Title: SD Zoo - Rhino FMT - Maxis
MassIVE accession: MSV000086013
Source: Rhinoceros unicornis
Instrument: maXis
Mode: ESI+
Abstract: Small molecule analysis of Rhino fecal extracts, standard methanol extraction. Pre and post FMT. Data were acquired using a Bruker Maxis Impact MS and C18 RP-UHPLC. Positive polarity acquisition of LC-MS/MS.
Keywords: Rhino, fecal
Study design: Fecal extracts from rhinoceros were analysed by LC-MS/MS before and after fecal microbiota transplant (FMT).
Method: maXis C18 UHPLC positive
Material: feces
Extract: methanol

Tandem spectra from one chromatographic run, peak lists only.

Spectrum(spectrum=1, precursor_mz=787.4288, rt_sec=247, msms=[(133.0874,18),(163.0414,7),(181.0831,6),(367.2138,5),(397.1185,5),(481.2623,7),(518.1716,5),(534.1591,5),(784.4159,11),(784.9179,12),(785.4194,5),(787.4290,100)])

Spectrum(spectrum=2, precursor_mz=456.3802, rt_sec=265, msms=[(86.0977,5),(100.0747,4),(114.0929,14),(123.0402,7),(146.0877,5),(199.1826,12),(209.0772,6),(218.0813,4),(228.0803,4),(251.1207,4),(265.1053,5),(268.1258,4),(291.1082,4),(397.3471,9),(398.3513,5),(454.2650,4),(454.3119,4),(456.3807,100)])

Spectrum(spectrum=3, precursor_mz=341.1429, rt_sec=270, msms=[(107.0489,8),(173.0593,6),(183.0614,6),(207.0808,10),(210.0676,8),(221.0945,27),(225.0913,34),(226.0964,5),(249.0914,64),(250.0950,12),(253.0876,9),(254.0946,5),(267.1015,100),(268.1029,14),(277.0875,17),(278.0932,8),(295.0969,32),(296.0980,11)])

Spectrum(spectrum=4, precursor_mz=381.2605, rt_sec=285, msms=[(109.0695,6),(121.0632,6),(123.0444,10),(173.1287,6),(179.0709,15),(179.1068,7),(261.0692,5),(269.1133,7),(323.1465,6),(363.2516,8),(379.1797,13),(379.2493,19),(381.2601,100)])

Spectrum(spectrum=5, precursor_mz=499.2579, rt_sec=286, msms=[(123.0412,5),(209.0794,4),(237.1089,6),(251.0954,9),(269.1060,36),(287.1179,51),(288.1206,8),(305.1279,100),(306.1309,6),(323.1456,10),(386.2646,5),(499.2612,12)])

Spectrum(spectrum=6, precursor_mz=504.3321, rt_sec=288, msms=[(107.0865,2),(119.0875,2),(139.0055,2),(140.1097,2),(167.0304,2),(177.0894,2),(181.0844,3),(195.1151,2),(223.0957,2),(239.0804,2),(329.1609,2),(368.2564,2),(386.2749,4),(404.2803,5),(502.3272,3),(504.3334,100)])

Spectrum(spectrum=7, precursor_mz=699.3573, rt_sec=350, msms=[(123.0420,4),(125.0224,4),(139.0759,3),(195.0959,3),(211.0988,3),(237.1079,3),(239.0886,3),(252.1106,3),(383.2114,3),(437.1947,9),(537.3015,9),(571.2928,3),(697.3875,3),(699.3557,100)])

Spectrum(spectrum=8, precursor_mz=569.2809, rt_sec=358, msms=[(101.0609,6),(123.0422,17),(123.0816,9),(123.1184,6),(137.0915,7),(181.0826,9),(195.0998,8),(209.0810,6),(211.0917,7),(223.0913,6),(237.1100,8),(251.1249,10),(253.1083,8),(295.1188,8),(509.2582,12),(541.2780,6),(567.2522,13),(569.2754,100)])

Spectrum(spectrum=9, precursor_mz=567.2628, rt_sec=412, msms=[(123.0428,7),(124.0842,5),(177.0912,5),(181.0830,4),(197.0869,6),(209.0744,5),(237.1127,7),(251.1292,5),(281.1062,4),(323.1518,5),(523.2719,10),(524.2836,5),(537.2585,4),(539.2700,6),(565.2444,72),(565.3324,4),(565.3674,5),(567.2622,100)])

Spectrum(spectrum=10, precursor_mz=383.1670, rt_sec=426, msms=[(121.0617,44),(123.0443,44),(135.0796,44),(135.1171,51),(137.0587,58),(161.0909,40),(179.0700,95),(181.0829,44),(183.0639,62),(223.0947,40),(225.0747,52),(237.1105,62),(295.1509,56),(337.2084,100),(339.2274,57),(343.2259,58),(373.2278,98),(381.1542,37)])

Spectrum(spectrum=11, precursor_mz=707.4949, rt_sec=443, msms=[(123.0422,7),(137.0571,4),(193.0804,3),(211.0953,3),(351.1789,4),(367.2120,3),(403.1927,3),(707.4929,100)])

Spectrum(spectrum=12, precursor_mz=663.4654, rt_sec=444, msms=[(123.0414,4),(137.0575,3),(193.0839,3),(255.1186,3),(295.1548,3),(309.1745,2),(376.3244,2),(377.2021,3),(661.4684,2),(663.4647,100)])
